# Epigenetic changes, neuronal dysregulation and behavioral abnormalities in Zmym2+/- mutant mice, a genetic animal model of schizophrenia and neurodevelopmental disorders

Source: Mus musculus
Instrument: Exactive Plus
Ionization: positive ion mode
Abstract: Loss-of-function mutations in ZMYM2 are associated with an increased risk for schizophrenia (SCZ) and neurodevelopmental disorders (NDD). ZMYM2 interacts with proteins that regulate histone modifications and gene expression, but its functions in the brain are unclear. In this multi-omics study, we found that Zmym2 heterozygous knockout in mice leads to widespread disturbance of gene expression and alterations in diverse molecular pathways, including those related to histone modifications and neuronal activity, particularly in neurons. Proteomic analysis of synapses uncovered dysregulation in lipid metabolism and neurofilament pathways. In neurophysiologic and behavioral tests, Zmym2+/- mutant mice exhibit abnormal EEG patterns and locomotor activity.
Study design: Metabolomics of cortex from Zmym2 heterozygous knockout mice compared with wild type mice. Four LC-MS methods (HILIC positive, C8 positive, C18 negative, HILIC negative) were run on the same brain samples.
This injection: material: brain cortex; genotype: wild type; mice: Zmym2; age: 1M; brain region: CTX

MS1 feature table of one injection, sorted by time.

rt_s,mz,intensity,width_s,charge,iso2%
522,302.269,1.2e5,3,-,-
523,818.061,1.7e5,3,-,-
523,369.352,1.6e5,3,-,-
523,498.415,1.3e5,4,-,-
523,769.556,7.3e5,5,-,-
523,341.305,1.9e5,5,-,-
523,806.027,1.8e5,2,-,-
523,364.256,1.6e5,6,-,-
523,512.431,1.3e5,2,-,-
523,818.567,3.0e5,4,-,-
523,559.518,2.5e5,3,-,-
523,855.069,2.2e5,2,-,-
523,923.558,2.0e5,3,-,-
523,649.518,1.7e5,2,-,-
523,269.248,1.5e5,2,-,-
523,353.267,1.5e5,3,-,-
523,413.363,1.0e5,2,-,-
523,939.545,7.2e5,4,1,32
523,830.060,4.8e5,4,1,-
523,865.528,3.0e5,4,-,-
523,531.408,1.9e5,3,-,-
523,399.251,1.4e5,3,-,-
523,279.159,1.4e5,4,-,-
523,435.770,1.4e5,3,-,-
523,439.379,1.2e5,3,-,-
523,285.242,1.0e5,3,-,-
523,383.316,1.0e5,3,-,-
523,542.442,9.1e4,3,-,-
524,237.075,4.1e5,5,-,-
524,441.298,3.4e5,6,-,-
524,890.638,3.1e5,3,-,-
524,759.645,2.2e5,2,-,-
524,451.361,1.2e5,2,-,-
524,554.478,8.4e4,2,-,-
524,369.300,8.1e4,2,-,-
524,302.305,8.1e4,2,-,-
524,870.541,4.1e5,4,1,-
524,806.492,3.1e5,3,1,-
524,704.522,1.5e5,2,-,-
524,272.295,1.0e5,4,-,-
